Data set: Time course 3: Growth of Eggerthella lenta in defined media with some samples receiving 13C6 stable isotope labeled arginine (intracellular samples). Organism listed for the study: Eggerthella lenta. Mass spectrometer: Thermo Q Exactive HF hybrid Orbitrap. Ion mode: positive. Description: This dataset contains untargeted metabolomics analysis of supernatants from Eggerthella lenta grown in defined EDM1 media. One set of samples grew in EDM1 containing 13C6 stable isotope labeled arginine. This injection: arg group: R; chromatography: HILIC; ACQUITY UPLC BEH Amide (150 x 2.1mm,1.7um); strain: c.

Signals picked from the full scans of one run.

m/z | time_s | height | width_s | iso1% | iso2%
215.104 | 67 | 2.0e5 | 8 | - | -
196.180 | 67 | 1.9e5 | 6 | - | -
182.998 | 67 | 1.8e5 | 11 | - | -
213.208 | 67 | 1.8e5 | 10 | - | -
197.001 | 67 | 1.5e5 | 17 | - | -
200.972 | 67 | 1.4e5 | 5 | - | -
184.540 | 68 | 3.8e5 | 3 | - | -
97.514 | 68 | 3.7e5 | 3 | - | -
214.972 | 68 | 3.5e5 | 11 | - | -
368.228 | 68 | 3.0e5 | 2 | - | -
170.027 | 68 | 2.4e5 | 9 | - | -
412.254 | 68 | 2.3e5 | 2 | - | -
86.060 | 68 | 1.9e5 | 10 | - | -
184.990 | 68 | 1.9e5 | 6 | - | -
182.972 | 68 | 1.6e5 | 11 | - | -
200.074 | 68 | 1.2e5 | 8 | - | -
183.985 | 68 | 3.2e5 | 7 | - | -
95.049 | 68 | 2.5e5 | 11 | - | -
180.160 | 68 | 2.0e5 | 9 | - | -
143.082 | 68 | 1.5e5 | 11 | - | -
166.098 | 68 | 2.3e5 | 4 | - | -
96.044 | 68 | 1.3e5 | 7 | - | -
119.072 | 68 | 1.3e5 | 3 | - | -
136.062 | 68 | 1.2e5 | 9 | - | -
309.895 | 68 | 1.1e5 | 11 | - | -
128.071 | 69 | 2.4e5 | 11 | - | -
164.136 | 69 | 1.5e5 | 11 | - | -
233.122 | 69 | 1.1e5 | 10 | - | -
120.104 | 69 | 1.1e5 | 7 | - | -
94.065 | 69 | 8.7e4 | 4 | - | -
293.883 | 69 | 8.0e4 | 7 | - | -
113.071 | 69 | 7.8e4 | 24 | - | -
325.249 | 70 | 3.2e5 | 4 | - | -
198.177 | 70 | 2.7e5 | 5 | - | -
148.133 | 70 | 2.5e5 | 5 | - | -
217.098 | 70 | 1.6e5 | 7 | - | -
146.987 | 70 | 1.2e5 | 3 | - | -
127.980 | 70 | 1.2e5 | 7 | - | -
370.307 | 70 | 1.2e5 | 2 | - | -
74.109 | 70 | 1.1e5 | 3 | - | -
173.985 | 70 | 1.1e5 | 9 | - | -
187.017 | 70 | 1.0e5 | 11 | - | -
148.112 | 70 | 8.9e4 | 2 | - | -
501.806 | 70 | 8.0e4 | 4 | - | -
218.091 | 70 | 7.6e4 | 4 | - | -
313.144 | 70 | 7.4e4 | 5 | - | -
198.149 | 70 | 3.4e5 | 3 | - | -
216.160 | 70 | 2.6e5 | 4 | - | -
328.233 | 70 | 2.2e5 | 3 | - | -
196.180 | 70 | 2.1e5 | 11 | - | -
226.217 | 70 | 2.0e5 | 13 | - | -
145.014 | 70 | 9.2e4 | 20 | - | -
192.138 | 71 | 2.8e5 | 12 | - | -
355.877 | 71 | 2.7e5 | 5 | - | -
144.976 | 71 | 2.7e5 | 11 | - | -
196.159 | 71 | 2.4e5 | 38 | - | -
276.181 | 71 | 1.2e5 | 2 | - | -
252.973 | 71 | 1.1e5 | 3 | - | -
187.152 | 71 | 8.1e4 | 5 | - | -
158.998 | 71 | 6.8e4 | 6 | - | -
233.915 | 71 | 1.5e5 | 7 | - | -
235.026 | 71 | 1.3e5 | 5 | - | -
89.107 | 71 | 1.3e5 | 12 | - | -
111.984 | 71 | 1.1e5 | 7 | - | -
223.054 | 71 | 1.0e5 | 5 | - | -
144.950 | 71 | 9.4e4 | 11 | - | -
102.055 | 71 | 8.9e4 | 6 | - | -
158.154 | 71 | 8.5e4 | 3 | - | -
104.071 | 71 | 8.3e4 | 4 | - | -
90.055 | 72 | 3.6e5 | 12 | - | -
141.927 | 72 | 2.0e5 | 13 | - | -
174.953 | 72 | 1.8e5 | 7 | - | -
182.941 | 72 | 1.6e5 | 11 | - | -
651.681 | 72 | 1.5e5 | 5 | - | -
277.860 | 72 | 1.3e5 | 5 | - | -
71.972 | 72 | 1.3e5 | 8 | - | -
346.259 | 72 | 1.2e5 | 4 | - | -
540.725 | 72 | 1.2e5 | 6 | - | -
245.866 | 72 | 1.2e5 | 8 | - | -
108.081 | 72 | 1.1e5 | 4 | - | -
539.725 | 72 | 1.1e5 | 5 | - | -
419.840 | 72 | 9.4e4 | 5 | - | -
144.963 | 72 | 8.2e4 | 39 | - | -
142.000 | 72 | 7.3e4 | 6 | - | -
158.949 | 72 | 3.8e5 | 7 | - | -
432.823 | 72 | 2.7e5 | 6 | - | -
362.803 | 72 | 1.7e5 | 5 | - | -
258.886 | 72 | 1.5e5 | 5 | - | -
235.914 | 72 | 1.3e5 | 8 | - | -
140.992 | 72 | 1.3e5 | 14 | - | -
287.908 | 72 | 1.3e5 | 7 | - | -
146.974 | 72 | 1.2e5 | 6 | - | -
368.794 | 72 | 1.1e5 | 7 | - | -
144.991 | 72 | 9.9e4 | 5 | - | -
297.918 | 72 | 9.5e4 | 4 | - | -
394.794 | 72 | 9.4e4 | 8 | - | -
582.658 | 72 | 8.4e4 | 6 | - | -
466.724 | 72 | 8.4e4 | 3 | - | -
119.975 | 72 | 7.8e4 | 5 | - | -
73.084 | 72 | 7.7e4 | 3 | - | -
151.131 | 72 | 7.0e4 | 5 | - | -
82.229 | 72 | 6.5e4 | 4 | - | -
117.110 | 72 | 5.7e4 | 5 | - | -
224.012 | 73 | 3.6e5 | 17 | - | -
404.816 | 73 | 1.5e5 | 4 | - | -
363.790 | 73 | 1.1e5 | 5 | - | -
409.820 | 73 | 8.7e4 | 5 | - | -
579.750 | 73 | 8.6e4 | 6 | - | -
365.800 | 73 | 7.8e4 | 6 | - | -
68.994 | 73 | 6.1e4 | 3 | - | -
320.884 | 73 | 5.8e4 | 5 | - | -
160.965 | 73 | 3.7e5 | 6 | - | -
131.930 | 73 | 3.5e5 | 8 | - | -
357.824 | 73 | 3.0e5 | 6 | - | -
144.977 | 73 | 2.7e5 | 9 | - | -
378.813 | 73 | 2.4e5 | 6 | - | -
99.014 | 73 | 2.0e5 | 4 | - | -
115.979 | 73 | 1.4e5 | 8 | - | -
391.796 | 73 | 1.3e5 | 7 | - | -
118.943 | 73 | 1.1e5 | 15 | - | -
250.859 | 73 | 9.2e4 | 3 | - | -
176.960 | 73 | 8.8e4 | 6 | - | -
283.899 | 73 | 8.7e4 | 5 | - | -
363.802 | 73 | 8.6e4 | 6 | - | -
194.173 | 73 | 8.6e4 | 24 | - | -
104.959 | 73 | 8.3e4 | 15 | - | -
82.228 | 73 | 7.4e4 | 12 | - | -
327.919 | 74 | 3.8e5 | 14 | - | -
111.968 | 74 | 3.7e5 | 23 | - | -
201.991 | 74 | 3.6e5 | 6 | - | -
137.000 | 74 | 3.5e5 | 12 | - | -
332.911 | 74 | 3.3e5 | 13 | - | -
221.202 | 74 | 3.2e5 | 19 | 24 | -
163.991 | 74 | 2.8e5 | 5 | - | -
129.959 | 74 | 2.8e5 | 25 | - | -
505.750 | 74 | 2.7e5 | 6 | - | -
185.984 | 74 | 2.6e5 | 35 | - | -
130.967 | 74 | 2.4e5 | 8 | - | -
318.887 | 74 | 2.4e5 | 5 | - | -
407.824 | 74 | 2.3e5 | 5 | - | -
137.988 | 74 | 2.3e5 | 12 | - | -
316.797 | 74 | 2.0e5 | 6 | - | -
226.012 | 74 | 1.9e5 | 14 | - | -
87.004 | 74 | 1.8e5 | 4 | - | -
437.796 | 74 | 1.7e5 | 5 | - | -
112.018 | 74 | 1.7e5 | 5 | - | -
131.974 | 74 | 1.6e5 | 22 | - | -
336.803 | 74 | 1.5e5 | 6 | - | -
462.728 | 74 | 1.5e5 | 6 | - | -
110.522 | 74 | 1.4e5 | 3 | - | -
109.022 | 74 | 1.4e5 | 4 | - | -
304.903 | 74 | 1.4e5 | 5 | - | -
146.988 | 74 | 1.4e5 | 6 | - | -
77.999 | 74 | 1.4e5 | 5 | - | -
147.978 | 74 | 1.3e5 | 20 | - | -
169.977 | 74 | 1.3e5 | 11 | - | -
400.822 | 74 | 1.2e5 | 5 | - | -
276.897 | 74 | 1.2e5 | 6 | - | -
196.189 | 74 | 1.2e5 | 6 | - | -
259.894 | 74 | 1.1e5 | 5 | - | -
141.971 | 74 | 1.1e5 | 2 | - | -
197.980 | 74 | 1.1e5 | 9 | - | -
127.968 | 74 | 1.0e5 | 18 | - | -
201.976 | 74 | 1.0e5 | 7 | - | -
437.815 | 74 | 9.9e4 | 5 | - | -
240.032 | 74 | 9.4e4 | 2 | - | -
302.916 | 74 | 9.2e4 | 5 | - | -
220.170 | 74 | 8.1e4 | 17 | - | -
154.123 | 74 | 7.8e4 | 5 | - | -
243.207 | 74 | 7.3e4 | 5 | - | -
99.948 | 74 | 7.1e4 | 4 | - | -
214.016 | 74 | 1.9e5 | 4 | - | -
122.964 | 74 | 1.3e5 | 4 | - | -
290.887 | 74 | 9.0e4 | 6 | - | -
400.845 | 74 | 8.9e4 | 6 | - | -
390.838 | 74 | 8.0e4 | 8 | - | -
117.960 | 74 | 7.8e4 | 24 | - | -
284.897 | 74 | 7.2e4 | 4 | - | -
217.154 | 74 | 5.4e4 | 5 | - | -
255.043 | 75 | 2.9e5 | 4 | - | -
448.338 | 75 | 1.3e5 | 4 | - | -
441.330 | 75 | 1.0e5 | 2 | - | -
214.151 | 76 | 2.8e5 | 13 | - | -
196.155 | 76 | 9.8e4 | 11 | - | -
197.167 | 76 | 6.6e4 | 25 | - | -
114.097 | 76 | 1.3e5 | 4 | - | -
141.929 | 76 | 1.3e5 | 10 | - | -
226.164 | 76 | 9.1e4 | 5 | - | -
213.975 | 76 | 6.4e4 | 16 | - | -
233.122 | 76 | 4.9e4 | 7 | - | -
99.969 | 77 | 1.2e5 | 6 | - | -
247.217 | 77 | 1.1e5 | 18 | - | -
311.233 | 77 | 8.9e4 | 5 | - | -
239.149 | 77 | 7.9e4 | 3 | - | -
482.406 | 77 | 6.9e4 | 7 | - | -
84.045 | 77 | 6.7e4 | 17 | - | -
202.143 | 77 | 6.6e4 | 4 | - | -
198.177 | 78 | 2.7e5 | 6 | - | -
126.128 | 78 | 1.7e5 | 30 | - | -
156.102 | 78 | 8.3e4 | 10 | - | -
137.999 | 78 | 6.3e4 | 4 | - | -
153.139 | 78 | 6.2e4 | 3 | - | -
171.185 | 78 | 5.6e4 | 20 | - | -
121.040 | 78 | 5.0e4 | 4 | - | -
214.147 | 78 | 3.7e5 | 5 | - | -
96.081 | 78 | 2.6e5 | 31 | - | -
182.999 | 78 | 1.4e5 | 18 | - | -
99.014 | 78 | 1.1e5 | 2 | - | -
396.259 | 78 | 1.1e5 | 2 | - | -
266.259 | 78 | 9.5e4 | 16 | - | -
174.128 | 78 | 9.2e4 | 25 | - | -
99.055 | 78 | 6.7e4 | 14 | - | -
143.126 | 78 | 6.5e4 | 15 | - | -
120.081 | 78 | 2.3e5 | 49 | - | -
223.155 | 78 | 1.9e5 | 4 | - | -
140.126 | 78 | 1.6e5 | 27 | - | -
321.191 | 78 | 1.4e5 | 2 | - | -
182.970 | 78 | 1.4e5 | 4 | - | -
200.192 | 78 | 1.2e5 | 20 | - | -
224.988 | 78 | 1.2e5 | 15 | - | -
501.807 | 78 | 9.6e4 | 5 | - | -
146.987 | 78 | 9.4e4 | 4 | - | -
198.196 | 78 | 8.2e4 | 6 | - | -
114.084 | 78 | 7.0e4 | 9 | - | -
342.213 | 78 | 6.9e4 | 3 | - | -
197.168 | 78 | 6.5e4 | 2 | - | -
218.091 | 78 | 5.3e4 | 5 | - | -
141.965 | 79 | 3.4e5 | 47 | - | -
366.249 | 79 | 2.9e5 | 2 | - | -
212.001 | 79 | 2.6e5 | 2 | - | -
186.113 | 79 | 2.3e5 | 4 | - | -
144.989 | 79 | 2.0e5 | 9 | - | -
196.180 | 79 | 1.9e5 | 5 | - | -
212.212 | 80 | 1.4e5 | 27 | - | -
410.275 | 80 | 1.2e5 | 2 | - | -
394.908 | 80 | 8.8e4 | 4 | - | -
133.927 | 80 | 6.1e4 | 3 | - | -
355.877 | 80 | 3.1e5 | 5 | - | -
339.137 | 80 | 1.9e5 | 3 | - | -
209.946 | 80 | 1.8e5 | 6 | - | -
291.999 | 80 | 1.5e5 | 5 | - | -
115.960 | 80 | 1.3e5 | 4 | - | -
99.014 | 80 | 1.1e5 | 2 | - | -
208.170 | 80 | 9.8e4 | 4 | - | -
373.887 | 80 | 9.5e4 | 5 | - | -
217.098 | 80 | 8.9e4 | 6 | - | -
119.086 | 80 | 8.3e4 | 28 | - | -
218.154 | 80 | 6.4e4 | 6 | - | -
214.132 | 80 | 6.1e4 | 9 | - | -
77.999 | 80 | 5.6e4 | 4 | - | -
330.301 | 81 | 1.5e5 | 16 | - | -
229.191 | 81 | 7.4e4 | 3 | - | -
115.089 | 81 | 6.8e4 | 9 | - | -
75.103 | 81 | 5.4e4 | 10 | - | -
215.150 | 81 | 4.7e4 | 6 | - | -
214.067 | 81 | 2.5e5 | 6 | - | -
214.119 | 81 | 1.5e5 | 10 | - | -
214.977 | 81 | 1.0e5 | 12 | - | -
213.208 | 81 | 9.1e4 | 12 | - | -
74.085 | 81 | 9.1e4 | 5 | - | -
368.228 | 82 | 3.7e5 | 3 | - | -
172.097 | 82 | 9.4e4 | 9 | - | -
90.091 | 82 | 5.5e4 | 8 | - | -
358.244 | 82 | 4.8e4 | 4 | - | -
196.161 | 83 | 2.3e5 | 34 | - | -
276.181 | 83 | 6.3e4 | 3 | - | -
470.296 | 83 | 3.7e5 | 3 | - | -
182.118 | 83 | 2.5e5 | 5 | - | -
264.244 | 83 | 8.1e4 | 13 | - | -
141.953 | 83 | 3.1e5 | 4 | - | -
412.254 | 83 | 2.3e5 | 3 | - | -
213.213 | 83 | 1.9e5 | 5 | - | -
223.144 | 83 | 1.8e5 | 5 | - | -
146.973 | 83 | 8.5e4 | 7 | - | -
109.023 | 83 | 7.9e4 | 4 | - | -
119.071 | 83 | 6.4e4 | 23 | - | -
151.131 | 83 | 5.9e4 | 9 | - | -
129.102 | 83 | 5.2e4 | 7 | - | -
170.174 | 83 | 5.2e4 | 7 | - | -
182.969 | 84 | 1.0e5 | 12 | - | -
121.040 | 84 | 5.2e4 | 4 | - | -
214.211 | 84 | 5.1e4 | 4 | - | -
99.092 | 84 | 4.0e4 | 4 | - | -
168.158 | 84 | 2.6e5 | 26 | - | -
514.322 | 84 | 1.9e5 | 3 | - | -
328.233 | 84 | 1.6e5 | 3 | - | -
215.105 | 84 | 1.4e5 | 10 | - | -
99.014 | 84 | 1.0e5 | 5 | - | -
102.055 | 84 | 9.8e4 | 25 | - | -
214.061 | 84 | 9.5e4 | 3 | - | -
175.097 | 84 | 9.0e4 | 8 | - | -
228.008 | 84 | 7.7e4 | 28 | - | -
196.119 | 84 | 7.6e4 | 29 | - | -
394.794 | 84 | 5.9e4 | 8 | - | -
290.887 | 84 | 5.0e4 | 11 | - | -
125.091 | 84 | 4.5e4 | 5 | - | -
404.816 | 84 | 4.4e4 | 4 | - | -
137.999 | 84 | 4.2e4 | 8 | - | -
139.993 | 84 | 4.1e4 | 10 | - | -
261.218 | 85 | 2.2e5 | 2 | - | -
354.212 | 85 | 1.8e5 | 2 | - | -
146.987 | 85 | 9.8e4 | 23 | - | -
118.123 | 85 | 9.4e4 | 17 | - | -
316.797 | 85 | 7.6e4 | 8 | - | -
144.986 | 86 | 3.5e5 | 2 | - | -
183.985 | 86 | 1.7e5 | 6 | - | -
325.249 | 86 | 1.4e5 | 3 | - | -
456.281 | 86 | 1.4e5 | 3 | - | -
140.107 | 86 | 1.0e5 | 42 | - | -
165.139 | 86 | 7.1e4 | 20 | - | -
284.058 | 86 | 3.9e5 | 2 | - | -
214.146 | 86 | 3.7e5 | 10 | - | -
209.138 | 86 | 2.7e5 | 5 | - | -
398.239 | 86 | 1.5e5 | 2 | - | -
140.967 | 86 | 1.1e5 | 6 | - | -
233.122 | 86 | 7.2e4 | 23 | - | -
184.540 | 86 | 6.8e4 | 23 | - | -
155.118 | 86 | 5.6e4 | 7 | - | -
161.973 | 86 | 5.4e4 | 22 | - | -
110.060 | 86 | 5.3e4 | 16 | - | -
437.815 | 86 | 5.1e4 | 9 | - | -
199.001 | 86 | 4.8e4 | 4 | - | -
130.050 | 86 | 4.5e4 | 13 | - | -
198.177 | 87 | 2.8e5 | 33 | - | -
144.988 | 87 | 1.8e5 | 23 | - | -
408.788 | 87 | 1.3e5 | 27 | - | -
254.160 | 87 | 1.0e5 | 10 | - | -
141.991 | 87 | 9.6e4 | 18 | - | -
221.994 | 87 | 7.1e4 | 20 | - | -
141.969 | 87 | 1.1e5 | 3 | - | -
99.014 | 87 | 1.1e5 | 7 | - | -
500.307 | 87 | 1.0e5 | 2 | - | -
213.197 | 87 | 9.4e4 | 16 | - | -
296.170 | 87 | 6.7e4 | 2 | - | -
536.728 | 87 | 6.7e4 | 11 | - | -
651.680 | 87 | 6.2e4 | 9 | - | -
144.951 | 87 | 5.4e4 | 3 | - | -
160.133 | 88 | 1.2e5 | 9 | - | -
311.233 | 88 | 7.8e4 | 3 | - | -
214.034 | 88 | 3.6e5 | 11 | - | -
214.150 | 88 | 2.6e5 | 2 | - | -
214.131 | 88 | 9.1e4 | 5 | - | -
197.168 | 88 | 8.5e4 | 12 | - | -
214.054 | 88 | 5.8e4 | 7 | - | -
170.129 | 88 | 4.3e4 | 3 | - | -
156.138 | 89 | 9.5e4 | 3 | - | -
196.152 | 89 | 7.9e4 | 8 | - | -
272.295 | 89 | 3.7e5 | 30 | 20 | -
247.202 | 89 | 1.6e5 | 3 | - | -
449.815 | 89 | 1.1e5 | 3 | - | -
270.155 | 89 | 9.9e4 | 8 | - | -
298.186 | 89 | 8.2e4 | 7 | - | -
286.186 | 89 | 7.9e4 | 10 | - | -
358.207 | 89 | 7.1e4 | 6 | - | -
144.992 | 89 | 6.2e4 | 10 | - | -
396.223 | 89 | 5.9e4 | 4 | - | -
183.004 | 89 | 5.2e4 | 3 | - | -
336.803 | 89 | 5.2e4 | 9 | - | -
201.865 | 89 | 5.1e4 | 8 | - | -
168.920 | 89 | 4.7e4 | 6 | - | -
128.963 | 89 | 4.6e4 | 6 | - | -
105.070 | 89 | 3.9e4 | 4 | - | -
356.280 | 90 | 1.4e5 | 21 | - | -
314.181 | 90 | 1.2e5 | 12 | - | -
211.180 | 90 | 1.0e5 | 33 | - | -
270.191 | 90 | 8.1e4 | 7 | - | -
235.118 | 90 | 7.1e4 | 5 | - | -
73.084 | 90 | 6.7e4 | 21 | - | -
153.139 | 90 | 6.3e4 | 27 | - | -
155.154 | 90 | 5.7e4 | 9 | - | -
539.726 | 90 | 5.6e4 | 9 | - | -
277.860 | 90 | 5.0e4 | 4 | - | -
247.864 | 90 | 4.3e4 | 4 | - | -
253.165 | 91 | 1.4e5 | 4 | - | -
304.892 | 91 | 1.1e5 | 24 | - | -
214.060 | 91 | 1.0e5 | 5 | - | -
173.128 | 91 | 5.9e4 | 10 | - | -
241.228 | 91 | 5.6e4 | 11 | - | -
313.144 | 91 | 5.4e4 | 21 | - | -
114.935 | 91 | 5.2e4 | 7 | - | -
108.518 | 91 | 7.1e4 | 37 | - | -
121.040 | 91 | 5.6e4 | 9 | - | -
214.116 | 92 | 1.4e5 | 6 | - | -
99.969 | 92 | 9.6e4 | 5 | - | -
140.967 | 92 | 9.5e4 | 8 | - | -
196.220 | 92 | 8.4e4 | 29 | - | -
111.055 | 92 | 7.0e4 | 9 | - | -
146.974 | 92 | 6.9e4 | 4 | - | -
220.170 | 92 | 6.7e4 | 70 | - | -
87.100 | 92 | 5.7e4 | 14 | - | -
122.964 | 92 | 5.4e4 | 11 | - | -
313.906 | 92 | 5.3e4 | 3 | - | -
404.816 | 92 | 5.2e4 | 8 | - | -
213.975 | 92 | 5.0e4 | 5 | - | -
93.074 | 92 | 4.8e4 | 14 | - | -
137.108 | 92 | 4.7e4 | 20 | - | -
88.968 | 92 | 4.5e4 | 10 | - | -
158.998 | 92 | 4.5e4 | 3 | - | -
215.151 | 92 | 4.3e4 | 3 | - | -
82.228 | 92 | 4.1e4 | 3 | - | -
